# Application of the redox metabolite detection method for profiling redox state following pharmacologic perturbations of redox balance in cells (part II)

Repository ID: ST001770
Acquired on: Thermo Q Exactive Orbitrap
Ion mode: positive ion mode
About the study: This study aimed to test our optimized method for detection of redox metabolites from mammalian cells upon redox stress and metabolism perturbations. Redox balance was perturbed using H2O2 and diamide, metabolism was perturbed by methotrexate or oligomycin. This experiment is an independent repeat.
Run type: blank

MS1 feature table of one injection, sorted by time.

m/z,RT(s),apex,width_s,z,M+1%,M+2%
138.091,87,5.2e4,13,-,-,-
308.279,87,4.0e4,17,-,-,-
181.086,89,5.4e4,9,-,-,-
346.259,93,5.4e4,11,-,-,-
760.220,96,5.4e4,13,-,-,-
137.096,96,5.4e4,11,-,-,-
237.169,98,5.2e4,33,-,-,-
162.099,102,5.3e4,9,-,-,-
215.158,106,5.4e4,15,-,-,-
308.207,108,1.4e4,17,-,-,-
227.128,109,5.1e4,13,-,-,-
179.092,113,4.6e4,11,-,-,-
167.143,115,5.5e4,9,-,-,-
533.388,115,5.4e4,15,-,-,-
240.152,115,5.3e4,15,-,-,-
140.082,115,4.9e4,11,-,-,-
254.183,117,5.2e4,11,-,-,-
308.279,122,3.4e4,13,-,-,-
179.128,124,5.1e4,9,-,-,-
170.129,126,5.5e4,11,-,-,-
154.086,126,5.4e4,9,-,-,-
384.403,126,5.4e4,9,-,-,-
132.102,126,5.3e4,11,-,-,-
138.055,126,5.0e4,9,-,-,-
225.196,126,5.0e4,9,-,-,-
236.149,126,4.9e4,9,-,-,-
167.143,128,5.5e4,28,-,-,-
127.087,128,4.8e4,9,-,-,-
275.258,130,5.1e4,15,-,-,-
687.201,133,5.4e4,11,-,-,-
200.128,133,5.2e4,13,-,-,-
209.190,135,5.5e4,17,-,-,-
752.514,135,4.7e4,11,-,-,-
181.159,135,4.1e4,11,-,-,-
117.102,139,5.4e4,13,-,-,-
272.258,139,5.4e4,9,-,-,-
327.078,139,5.0e4,11,-,-,-
180.102,141,5.4e4,11,-,-,-
138.055,141,4.3e4,9,-,-,-
431.384,143,5.5e4,20,-,-,-
